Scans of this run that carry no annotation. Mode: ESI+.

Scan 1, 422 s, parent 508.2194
{"moz": [299.0558, 283.0273, 254.1353, 251.1714, 300.0670, 281.0457, 433.9333, 326.9631, 340.8972, 487.0386, 239.1545, 254.9189, 360.0302, 505.7284, 414.2616, 282.0516, 271.1931, 269.9947, 345.1914, 266.0192, 465.2454, 300.0406],
 "I": [999, 265, 195, 161, 161, 155, 149, 146, 143, 141, 113, 113, 112, 106, 102, 99, 94, 91, 88, 87, 87, 78]}

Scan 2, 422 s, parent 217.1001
{"moz": [217.1018, 180.0030],
 "I": [999, 87]}

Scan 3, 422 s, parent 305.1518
{"moz": [305.1537, 92.9039, 131.0836, 303.1433],
 "I": [999, 167, 152, 126]}

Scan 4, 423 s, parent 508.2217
{"moz": [508.2276, 299.0584, 300.0583, 506.2350, 301.0578, 505.7161, 506.0622, 281.0448, 282.0399, 378.8968, 151.0842, 302.1659, 322.6619, 231.0435, 122.0886, 290.9204, 505.2251, 311.2857, 322.0838, 317.1789, 302.0605, 287.0031],
 "I": [999, 838, 381, 192, 190, 180, 139, 135, 117, 115, 103, 103, 100, 92, 90, 88, 87, 86, 81, 80, 79, 78]}

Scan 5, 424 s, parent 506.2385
{"moz": [299.0605, 301.0605, 300.0638, 103.0744, 364.8360, 473.3004, 502.4802, 447.7421, 370.3941, 229.0209, 118.0901, 302.0521, 318.0770, 488.9926, 233.0596, 89.0570, 248.9897, 483.2171, 287.3580, 266.0122, 283.0302, 137.1297],
 "I": [999, 232, 197, 118, 73, 71, 71, 66, 65, 63, 62, 61, 59, 56, 55, 54, 53, 52, 51, 50, 49, 48]}

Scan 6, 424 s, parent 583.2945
{"moz": [583.3013, 391.1142, 392.1205, 133.0846, 311.1245, 177.1090, 515.2376, 243.0673, 331.0907, 311.2939, 145.0857, 89.0578, 567.4480, 373.1014, 435.2617, 255.0711, 335.0468, 581.3682, 545.4460, 288.7323, 189.0131, 312.1387],
 "I": [999, 655, 115, 80, 67, 63, 59, 53, 50, 44, 38, 36, 35, 33, 33, 32, 32, 31, 30, 28, 28, 26]}

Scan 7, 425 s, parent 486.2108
{"moz": [486.2163, 299.0638, 483.2152, 283.0368, 300.0559, 421.8176, 483.8166, 306.9897, 483.7104, 248.9971, 283.0692, 337.9147, 309.1651, 353.2685, 377.1813, 433.7778, 285.0190, 484.7075, 465.8711, 89.0604, 301.0540, 311.2776],
 "I": [999, 282, 257, 227, 159, 155, 154, 142, 136, 134, 134, 126, 122, 116, 113, 109, 106, 98, 95, 86, 84, 78]}

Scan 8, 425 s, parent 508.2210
{"moz": [506.3819, 311.2988, 407.2127, 434.9576, 334.2740, 283.0337, 502.9245, 498.9890, 504.8222, 334.1963, 460.5302, 247.9310, 89.1104, 299.0617, 258.1591, 299.2113, 370.8248, 301.0575, 498.4804, 433.9198, 300.0657, 459.8939],
 "I": [999, 525, 401, 395, 391, 385, 366, 356, 318, 312, 302, 296, 290, 280, 248, 248, 245, 242, 239, 232, 229, 229]}

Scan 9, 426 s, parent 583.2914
{"moz": [391.1137, 311.2956, 392.1166, 335.0552, 265.1655, 283.2603, 311.1505, 277.0524, 536.2908, 129.0891, 221.1397, 391.1542, 567.4263, 133.0841, 257.2491, 111.1086, 147.0432, 254.1320, 255.0665, 333.1072, 390.8466, 568.4694],
 "I": [999, 249, 177, 102, 99, 87, 80, 74, 72, 72, 71, 61, 60, 60, 60, 59, 59, 58, 58, 58, 56, 56]}

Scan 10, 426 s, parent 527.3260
{"moz": [317.1374, 275.1273, 255.2299, 233.0827, 335.1498, 459.2756, 337.1633, 299.0584, 195.1121, 103.0790, 215.1405, 177.1155, 336.1555, 484.4739, 219.0640, 327.1502, 395.4178, 363.7900, 296.3682, 180.1253, 191.1088, 329.3043],
 "I": [999, 973, 550, 484, 478, 324, 273, 264, 246, 242, 233, 231, 227, 216, 213, 213, 213, 196, 189, 161, 159, 154]}

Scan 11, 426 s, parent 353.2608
{"moz": [353.2606, 149.0998, 350.3191, 349.3082, 332.2910, 331.2964, 227.0603, 203.0145],
 "I": [999, 293, 198, 171, 169, 163, 161, 84]}

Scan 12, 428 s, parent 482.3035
{"moz": [482.3091, 255.2305, 141.1611, 251.0856, 109.0999, 373.7203, 373.2009, 240.1079, 437.2336, 377.2142, 144.0689, 457.3174, 233.0712, 466.3392, 89.0497, 179.1739, 392.8177, 266.9960, 472.8205, 480.3214, 479.3127, 225.2295],
 "I": [999, 339, 133, 127, 119, 119, 115, 110, 110, 106, 103, 103, 97, 95, 92, 92, 89, 88, 84, 84, 81, 80]}

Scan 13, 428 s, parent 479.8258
{"moz": [476.8740, 221.1365, 363.2246, 89.0592, 292.7904, 400.2729, 133.0846, 232.1316, 201.1236, 458.2864, 427.3097, 307.8942, 420.8215, 461.1448, 209.1852, 406.8174, 446.3473, 225.0361],
 "I": [999, 968, 840, 832, 779, 696, 666, 628, 605, 522, 446, 386, 356, 310, 295, 295, 197, 106]}

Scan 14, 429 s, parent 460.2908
{"moz": [275.1282, 135.0991, 166.0920, 177.0166, 361.1964, 322.6605, 283.2578, 457.8178, 308.2120, 335.1481, 329.1862, 412.2015, 217.1976, 331.2155, 355.2289, 177.1065, 276.1347, 327.1198, 347.2032, 255.2253, 124.0328, 407.3137],
 "I": [999, 892, 826, 759, 751, 735, 726, 710, 694, 685, 660, 603, 570, 561, 561, 528, 503, 479, 479, 446, 438, 438]}

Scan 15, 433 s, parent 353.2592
{"moz": [79.0129, 285.8519, 351.2313, 292.8495, 335.3243, 184.8855, 277.8736, 279.2484, 123.0039],
 "I": [999, 859, 644, 481, 474, 466, 444, 355, 133]}

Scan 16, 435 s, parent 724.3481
{"moz": [299.0607, 281.0482, 300.0614, 721.5022, 722.5204, 301.0607, 323.0953, 283.0450, 282.0505, 265.0172, 283.0254, 302.0539, 704.0272, 221.1316, 708.3348, 285.0020, 369.0587, 439.2332, 225.0430, 709.3173, 103.0724, 131.0696],
 "I": [999, 536, 363, 290, 253, 201, 104, 101, 83, 75, 75, 61, 59, 54, 53, 51, 50, 50, 49, 48, 45, 44]}

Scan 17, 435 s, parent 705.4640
{"moz": [705.4744, 299.0595, 103.0734, 281.0612, 300.0606, 147.0999, 267.1838, 411.9033, 284.2713, 133.0872, 409.2190, 123.1207, 645.3973, 179.1241, 267.0075, 670.1953, 458.3366, 449.2356, 221.1165, 551.3538, 655.3243, 132.9872],
 "I": [999, 176, 138, 67, 64, 48, 39, 37, 35, 33, 32, 31, 31, 31, 30, 30, 29, 29, 28, 27, 27, 25]}

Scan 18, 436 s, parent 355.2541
{"moz": [355.2577, 333.3065, 111.1158, 335.3634, 135.0817, 313.2972, 331.2977, 337.2028, 131.0839, 217.0348, 178.9789, 349.3132, 338.8697, 227.1957, 326.8398, 331.1627, 317.1826],
 "I": [999, 135, 119, 119, 112, 106, 106, 106, 105, 104, 98, 85, 83, 81, 79, 76, 72]}

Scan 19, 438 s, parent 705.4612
{"moz": [702.3722, 171.1369, 223.1024, 562.3872, 371.0804, 389.0838, 235.0710, 309.2715, 450.2530, 562.1758, 280.0746, 345.1869, 256.0922, 443.2584, 486.3097, 611.3685, 602.1245, 629.4703, 671.0882, 495.2817, 624.7422, 633.8804],
 "I": [999, 989, 945, 927, 838, 785, 776, 767, 740, 740, 687, 687, 678, 624, 624, 624, 615, 597, 597, 588, 588, 588]}

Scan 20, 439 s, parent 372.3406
{"moz": [106.0865, 205.1959, 309.3194, 265.1992, 166.9958, 162.1008, 331.1495, 196.9514, 357.3087],
 "I": [999, 429, 384, 373, 343, 262, 242, 232, 187]}

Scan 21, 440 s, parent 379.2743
{"moz": [379.2788, 362.8677, 371.3654, 377.3245, 293.2052, 303.8152, 246.8788, 338.1977, 375.6556, 353.7001],
 "I": [999, 50, 24, 24, 23, 23, 20, 18, 12, 8]}

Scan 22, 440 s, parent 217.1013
{"moz": [217.1044, 189.1072],
 "I": [999, 41]}

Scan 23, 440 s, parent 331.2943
{"moz": [135.1121, 215.1374, 145.1057, 131.0842, 278.9950, 309.8655, 325.2225],
 "I": [999, 851, 844, 761, 639, 483, 409]}

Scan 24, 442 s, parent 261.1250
{"moz": [200.0611, 242.1804, 156.8907],
 "I": [999, 990, 834]}

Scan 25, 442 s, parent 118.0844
{"moz": [118.0836, 100.0278],
 "I": [999, 116]}

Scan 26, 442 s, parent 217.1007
{"moz": [166.0923, 176.9617],
 "I": [999, 442]}

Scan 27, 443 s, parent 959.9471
{"moz": [959.9578, 177.1397, 450.7422, 451.9967, 612.7496, 260.9084, 926.4770, 876.5331, 676.4091, 311.2993, 829.1106, 651.7448, 524.5433, 278.2091, 611.9427, 957.9991, 367.0377, 848.6224, 945.5866, 956.5186, 956.6480, 763.0740],
 "I": [999, 367, 290, 280, 258, 242, 235, 213, 210, 203, 193, 187, 171, 164, 164, 161, 158, 142, 132, 126, 116, 113]}

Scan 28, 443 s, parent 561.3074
{"moz": [559.4188, 371.1527, 493.2509, 210.1144, 89.0584, 290.1523, 469.1888, 308.1880, 195.0237, 370.1435, 351.1168, 350.1440, 372.1508, 134.0897, 369.1330, 283.2516, 283.0886, 354.8497, 359.1717, 558.8389, 338.1437, 376.8941],
 "I": [999, 310, 223, 210, 164, 163, 163, 160, 147, 142, 136, 135, 132, 131, 131, 128, 122, 122, 120, 111, 103, 101]}

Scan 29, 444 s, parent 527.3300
{"moz": [335.1487, 275.1277, 317.1371, 233.0800, 318.1339, 459.2756, 336.1493, 273.0911, 468.0363, 234.0774, 349.0619, 475.0460, 317.0127, 355.3304, 460.2976, 524.6619, 492.8304, 431.2766, 219.0552, 247.0908, 474.3718, 276.1361],
 "I": [999, 324, 317, 199, 158, 99, 82, 79, 79, 73, 72, 70, 70, 70, 65, 64, 58, 56, 55, 55, 52, 50]}

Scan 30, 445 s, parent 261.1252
{"moz": [261.1281, 208.0147, 106.0392, 157.8839, 220.1415, 258.8954],
 "I": [999, 89, 84, 77, 52, 30]}

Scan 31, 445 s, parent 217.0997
{"moz": [217.1016, 80.9485, 147.0285, 140.0014],
 "I": [999, 137, 119, 109]}

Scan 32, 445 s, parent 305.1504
{"moz": [145.0992, 137.0954, 243.8576, 303.2263],
 "I": [999, 797, 574, 489]}

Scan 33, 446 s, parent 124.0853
{"moz": [124.0858, 124.0367, 123.0898, 123.0642, 123.9467],
 "I": [999, 294, 144, 125, 86]}

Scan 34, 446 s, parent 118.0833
{"moz": [118.0843, 117.5208, 118.0341, 118.1476],
 "I": [999, 260, 218, 35]}

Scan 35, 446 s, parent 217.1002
{"moz": [153.9383, 174.9682],
 "I": [999, 582]}

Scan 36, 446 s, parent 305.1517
{"moz": [263.8953, 249.1063, 198.0183],
 "I": [999, 876, 277]}

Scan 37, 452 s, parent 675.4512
{"moz": [672.9347, 672.4315, 673.4358, 221.1365, 133.0820, 177.1139, 178.1142, 314.3160, 357.3373, 161.1226, 283.2896, 215.0867, 648.4086, 239.1632, 673.8364, 135.0978, 283.1844, 309.1958, 391.2024, 87.0411, 97.1017, 115.0701],
 "I": [999, 741, 633, 228, 185, 150, 81, 81, 80, 72, 67, 64, 64, 62, 62, 61, 61, 60, 60, 56, 54, 54]}

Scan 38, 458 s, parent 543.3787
{"moz": [543.3848, 508.0072, 349.1614, 89.0582, 173.0786, 90.0631, 386.0782, 103.0733, 507.1561, 541.4546, 346.1584, 345.1795, 133.0917, 205.9145, 540.8585, 182.8980, 217.1354, 350.7550, 373.0522, 460.3078, 195.1162, 342.7921],
 "I": [999, 129, 116, 113, 111, 103, 87, 85, 84, 82, 79, 78, 77, 76, 72, 67, 66, 63, 61, 57, 56, 55]}

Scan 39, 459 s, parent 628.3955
{"moz": [621.8329, 133.0907, 225.0692, 571.3535, 426.1736, 429.2796, 570.8492, 381.1614, 189.0360, 534.8553, 370.7609, 134.0886, 309.2780, 372.8252, 566.7863, 313.3232, 177.1111, 625.9404, 224.1044, 534.3461, 582.3751, 562.3679],
 "I": [999, 897, 860, 851, 795, 777, 768, 740, 731, 712, 647, 638, 638, 629, 620, 611, 601, 574, 564, 555, 527, 518]}

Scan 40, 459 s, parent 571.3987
{"moz": [133.0851, 89.0588, 177.1107, 377.2130, 221.1378, 199.1204, 210.1148, 357.3334, 117.0869, 333.1843, 232.1330, 569.3220, 311.2890, 85.0979, 461.7932, 540.3444, 175.0930, 188.1023, 422.2433, 458.7885, 261.1295, 471.3219],
 "I": [999, 587, 520, 456, 401, 288, 285, 241, 218, 216, 194, 188, 178, 166, 154, 153, 144, 140, 136, 134, 126, 123]}

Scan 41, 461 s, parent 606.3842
{"moz": [309.2772, 540.3586, 133.0875, 548.3362, 606.3923, 117.0948, 144.0745, 167.0552, 515.7700, 310.2826, 176.0220, 217.1055, 437.3198, 477.2524, 540.3098, 573.8876, 591.4652, 350.9646, 353.3101, 354.8062, 514.2965, 221.1317],
 "I": [999, 784, 408, 328, 314, 303, 286, 266, 260, 258, 252, 241, 215, 215, 207, 207, 195, 190, 190, 187, 187, 184]}

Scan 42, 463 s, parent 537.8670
{"moz": [89.0586, 537.8733, 191.1314, 333.1848, 529.3748, 507.4937, 313.3060, 330.8974, 300.3074, 276.1518, 476.0239, 357.3520, 525.2868, 265.1698, 317.2357, 327.2105, 488.8025, 207.9593, 357.0797, 529.8636, 320.7353, 460.8065],
 "I": [999, 505, 358, 353, 339, 326, 312, 305, 280, 272, 270, 267, 267, 238, 238, 238, 230, 219, 219, 219, 214, 206]}

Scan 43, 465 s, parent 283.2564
{"moz": [116.1028, 185.1832, 283.2559, 279.9074, 209.1914, 217.8731],
 "I": [999, 935, 659, 574, 531, 213]}

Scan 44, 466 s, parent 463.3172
{"moz": [133.0866, 89.0603, 85.1039, 342.0107, 243.1511, 266.1608, 351.8380, 441.2802, 444.7307, 97.0992, 283.1646, 421.2455, 313.3221, 327.2000, 437.2381, 444.3800, 188.0186, 244.9174, 397.7494, 351.2029, 309.0672, 377.2047],
 "I": [999, 661, 569, 536, 512, 492, 430, 405, 396, 367, 348, 348, 328, 314, 299, 290, 285, 280, 280, 275, 261, 251]}

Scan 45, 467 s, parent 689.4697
{"moz": [405.2044, 103.0737, 177.1165, 311.2924, 276.1454, 478.3789, 103.0943, 686.4678, 124.9990, 455.2787, 678.7953, 313.2971, 199.1722, 347.2978, 225.0409, 382.2958, 173.1021, 492.9885, 359.0247, 590.9689, 530.4015, 358.2345],
 "I": [999, 952, 736, 662, 648, 607, 601, 587, 567, 560, 560, 540, 526, 526, 520, 520, 493, 479, 472, 459, 452, 439]}

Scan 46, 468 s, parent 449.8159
{"moz": [90.9803, 419.2403, 441.3120, 240.1102, 99.9342, 371.2293, 420.8646, 200.9563, 244.8427, 133.0826, 274.9344, 329.1924, 433.2680, 342.3105, 311.2989, 337.8112, 365.1245, 375.1970],
 "I": [999, 650, 650, 603, 577, 570, 537, 490, 469, 456, 442, 436, 355, 349, 329, 329, 309, 268]}

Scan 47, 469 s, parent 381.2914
{"moz": [381.2958, 203.0304, 379.1617, 310.3572, 352.8098, 363.3730, 362.8226],
 "I": [999, 79, 77, 37, 29, 19, 15]}

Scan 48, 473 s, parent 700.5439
{"moz": [700.5496, 162.9038, 346.7899, 103.0744, 683.5201, 341.0179, 654.2281, 671.1808, 147.0981, 328.9582, 195.1185, 698.3359, 104.0770, 684.5382, 455.2495, 471.2298, 309.2773, 525.2546, 532.3973, 221.1326, 630.0025, 561.3015],
 "I": [999, 306, 292, 281, 264, 261, 253, 253, 244, 244, 239, 233, 230, 222, 219, 213, 210, 205, 180, 166, 163, 149]}

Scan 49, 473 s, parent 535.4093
{"moz": [311.2925, 312.2899, 145.0846, 313.2960, 229.9208, 473.3786, 381.1737, 474.3788, 319.7590, 305.2464, 133.0837, 426.2469, 330.1900, 473.7542, 449.3746, 282.2793, 399.8256, 506.8056, 384.7655, 494.7146],
 "I": [999, 593, 173, 151, 116, 94, 89, 86, 82, 81, 80, 77, 75, 71, 61, 60, 59, 52, 46, 44]}

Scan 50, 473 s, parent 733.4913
{"moz": [147.0935, 445.0906, 325.0184, 598.6408, 715.4612, 441.7009, 717.2474, 133.0836, 574.7283, 422.2495, 221.1431, 283.0701, 448.2937, 638.3901, 576.7057, 197.0308, 678.5451, 715.4161, 731.5086, 283.2585, 593.3319, 474.7654],
 "I": [999, 702, 574, 560, 547, 500, 500, 493, 486, 479, 446, 439, 405, 405, 398, 385, 365, 358, 338, 317, 304, 270]}

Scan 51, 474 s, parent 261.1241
{"moz": [261.1270, 231.0917, 242.9016, 148.0285, 189.1145, 175.1089],
 "I": [999, 184, 117, 94, 94, 69]}

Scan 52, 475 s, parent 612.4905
{"moz": [612.4946, 595.4722, 89.0580, 169.1894, 371.2503, 346.1339, 610.9248, 230.9257, 442.7877, 523.3108, 117.9782, 177.1086, 309.1941, 596.4714, 443.7323, 90.0680, 167.0666, 352.2275, 529.4862, 529.8648, 594.9948, 538.7475],
 "I": [999, 659, 376, 303, 267, 250, 227, 217, 199, 194, 192, 187, 187, 179, 177, 156, 149, 141, 141, 141, 136, 131]}

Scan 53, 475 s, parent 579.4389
{"moz": [311.2935, 229.1449, 183.2126, 299.0710, 297.2689, 577.3230, 493.3142, 307.1983, 576.3323, 535.9566, 512.6802, 576.4535, 466.7293, 282.7533, 363.1984, 526.6181, 312.2978, 540.6879, 569.2991],
 "I": [999, 373, 358, 354, 303, 299, 280, 272, 264, 237, 218, 214, 187, 136, 124, 86, 82, 58, 51]}

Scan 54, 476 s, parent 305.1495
{"moz": [281.8984, 303.1718],
 "I": [999, 896]}

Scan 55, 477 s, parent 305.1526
{"moz": [305.1537, 283.6879, 235.8949, 258.8850, 263.8942, 242.8482, 245.1632, 163.9107, 275.7718],
 "I": [999, 156, 140, 131, 114, 110, 107, 84, 24]}

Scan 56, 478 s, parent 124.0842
{"moz": [124.0858, 107.0566],
 "I": [999, 17]}

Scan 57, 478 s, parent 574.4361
{"moz": [258.1660, 209.1353, 402.3367, 162.8913, 89.0689, 507.7724, 571.4337, 172.1305, 372.3355, 557.4132, 184.1321, 190.9008, 537.9902, 123.9519, 267.2166, 240.1476, 527.1730, 377.2146, 568.3577, 176.1399, 528.9907, 421.8185],
 "I": [999, 186, 183, 169, 166, 142, 133, 132, 132, 132, 127, 127, 127, 126, 116, 111, 110, 108, 107, 105, 105, 101]}

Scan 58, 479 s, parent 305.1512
{"moz": [281.9006, 162.9062, 111.1173, 146.9377, 283.9109, 280.9017, 240.8716, 254.2052],
 "I": [999, 854, 808, 718, 663, 536, 490, 118]}

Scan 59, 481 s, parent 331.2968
{"moz": [331.3009, 329.2781, 314.2968, 284.8044, 285.1000, 121.1017, 284.8222, 135.0844, 313.9156, 329.1825, 253.3055, 262.8599, 313.2946],
 "I": [999, 202, 198, 186, 175, 171, 166, 164, 158, 149, 138, 124, 42]}

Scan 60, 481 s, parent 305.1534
{"moz": [305.1555, 280.9408, 286.8289, 162.9100, 284.8112, 230.8743, 264.8961, 259.8915, 302.3029, 263.9007, 303.1305],
 "I": [999, 150, 149, 144, 108, 99, 99, 81, 81, 76, 75]}

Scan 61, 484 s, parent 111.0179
{"moz": [100.0127, 97.0092, 98.9610, 107.0171, 78.9996, 91.0068, 109.0154, 99.8526],
 "I": [999, 609, 609, 558, 548, 539, 492, 74]}

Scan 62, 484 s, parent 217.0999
{"moz": [217.1033, 148.1140, 171.9452],
 "I": [999, 182, 111]}

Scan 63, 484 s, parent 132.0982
{"moz": [129.9440, 86.0961, 109.0202, 117.9567, 115.9616, 112.9658, 125.1298, 132.0978],
 "I": [999, 853, 784, 742, 715, 493, 229, 208]}

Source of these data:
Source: Homo sapiens
Mass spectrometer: maXis
Material: facial skin swab
Extract: ethanol-water 1:1
Method: C18 reverse phase, ESI positive, maXis
Clinical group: healthy
Title: Shiseido skin samples
